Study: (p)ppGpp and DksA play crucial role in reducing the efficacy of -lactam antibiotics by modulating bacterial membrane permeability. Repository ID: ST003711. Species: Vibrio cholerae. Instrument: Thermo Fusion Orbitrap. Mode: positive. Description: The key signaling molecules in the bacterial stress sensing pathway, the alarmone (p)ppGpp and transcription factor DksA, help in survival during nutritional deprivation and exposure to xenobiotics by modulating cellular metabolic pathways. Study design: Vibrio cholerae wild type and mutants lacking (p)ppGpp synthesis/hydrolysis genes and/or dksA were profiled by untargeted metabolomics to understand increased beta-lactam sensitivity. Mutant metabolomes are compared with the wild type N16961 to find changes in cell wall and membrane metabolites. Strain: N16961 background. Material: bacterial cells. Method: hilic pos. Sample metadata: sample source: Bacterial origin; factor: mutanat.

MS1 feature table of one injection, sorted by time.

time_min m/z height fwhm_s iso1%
6.43 110.0714 2.1e4 12 -
6.43 349.9917 1.8e4 7 -
6.43 172.0968 1.7e4 7 -
6.43 484.2014 1.7e4 7 -
6.43 236.0408 1.6e4 7 -
6.43 227.0792 1.5e4 7 -
6.43 252.0148 1.4e4 7 -
6.43 404.0258 9.0e3 12 -
6.43 556.9269 7.3e3 12 -
6.43 412.0419 7.3e3 27 -
6.43 247.0479 7.0e3 27 -
6.43 690.8175 6.7e3 11 -
6.43 290.2690 6.4e3 44 -
6.43 286.2378 5.9e3 14 -
6.43 112.0870 5.0e3 44 -
6.46 158.9220 6.3e4 35 -
6.46 111.0554 5.0e4 20 -
6.46 500.1754 3.9e4 7 -
6.46 266.1057 3.9e4 9 -
6.46 544.7386 3.8e4 14 -
6.46 176.8941 3.2e4 28 -
6.46 272.8728 2.3e4 16 -
6.46 441.1110 1.9e4 7 -
6.46 490.8086 1.7e4 14 -
6.46 392.8317 1.6e4 16 -
6.46 108.0557 1.4e4 20 -
6.46 329.0858 1.2e4 5 -
6.46 642.7157 9.7e3 11 -
6.46 297.3095 9.3e3 44 -
6.46 225.0402 7.0e3 16 -
6.46 218.9842 6.0e3 18 -
6.46 685.2085 6.0e3 14 -
6.46 99.1170 5.9e3 41 -
6.46 410.8039 5.6e3 9 -
6.46 101.0962 5.4e3 12 -
6.46 508.7808 5.0e3 7 -
6.49 391.1825 6.3e4 7 -
6.49 688.1740 5.3e4 9 19
6.49 427.0953 4.8e4 7 -
6.49 528.7647 3.8e4 14 -
6.49 230.1864 2.6e4 9 -
6.49 312.8269 2.4e4 21 -
6.49 408.8057 2.2e4 16 -
6.49 246.1271 1.8e4 7 -
6.49 256.8989 1.8e4 18 -
6.49 210.1700 1.8e4 273 -
6.49 414.8138 1.7e4 18 -
6.49 664.6976 1.7e4 12 -
6.49 429.1384 1.5e4 7 -
6.49 142.9481 1.3e4 39 -
6.49 512.7908 1.3e4 14 -
6.49 680.6715 1.2e4 12 -
6.49 648.7234 1.2e4 12 -
6.49 546.7365 1.1e4 12 -
6.49 762.6742 8.7e3 9 -
6.49 458.9499 8.4e3 16 -
6.49 778.6484 8.2e3 11 -
6.49 530.7625 8.2e3 11 -
6.49 626.7414 8.2e3 14 -
6.49 686.6795 8.1e3 14 -
6.49 718.6272 6.9e3 11 -
6.49 306.2429 6.7e3 11 -
6.49 215.1254 6.3e3 50 -
6.49 289.2374 6.1e3 46 -
6.49 315.2122 6.0e3 14 -
6.49 255.2431 6.0e3 48 -
6.49 282.2793 5.3e3 44 -
6.49 376.8579 5.3e3 12 -
6.49 323.0172 4.7e3 12 -
6.49 292.8183 4.4e3 14 -
6.52 446.7616 4.2e4 16 -
6.52 430.7876 4.1e4 18 -
6.52 566.7206 2.0e4 16 -
6.52 582.6946 1.6e4 18 -
6.52 702.6536 1.4e4 12 -
6.52 296.8530 1.3e4 23 -
6.52 448.7596 1.3e4 21 -
6.52 550.7465 1.2e4 14 -
6.52 280.0967 9.1e3 211 -
6.52 508.0033 6.3e3 34 -
6.52 160.9202 6.2e3 30 -
6.52 594.8830 5.8e3 9 -
6.52 516.6626 5.7e3 16 -
6.52 684.2031 5.6e3 37 -
6.52 578.9088 4.9e3 14 -
6.52 486.7156 4.7e3 12 -
6.52 584.6928 4.4e3 12 -
6.55 217.1678 5.8e4 9 -
6.55 264.0901 4.8e4 9 -
6.55 320.1453 4.4e4 7 11
6.55 254.1266 3.0e4 9 -
6.55 278.8809 2.3e4 23 -
6.55 246.0795 1.9e4 11 -
6.55 254.1499 1.2e4 7 -
6.55 452.7696 9.5e3 25 -
6.55 316.8369 9.2e3 34 -
6.55 290.1711 7.8e3 14 -
6.55 640.6530 6.2e3 11 -
6.55 604.6764 5.6e3 12 -
6.55 195.1228 5.6e3 37 -
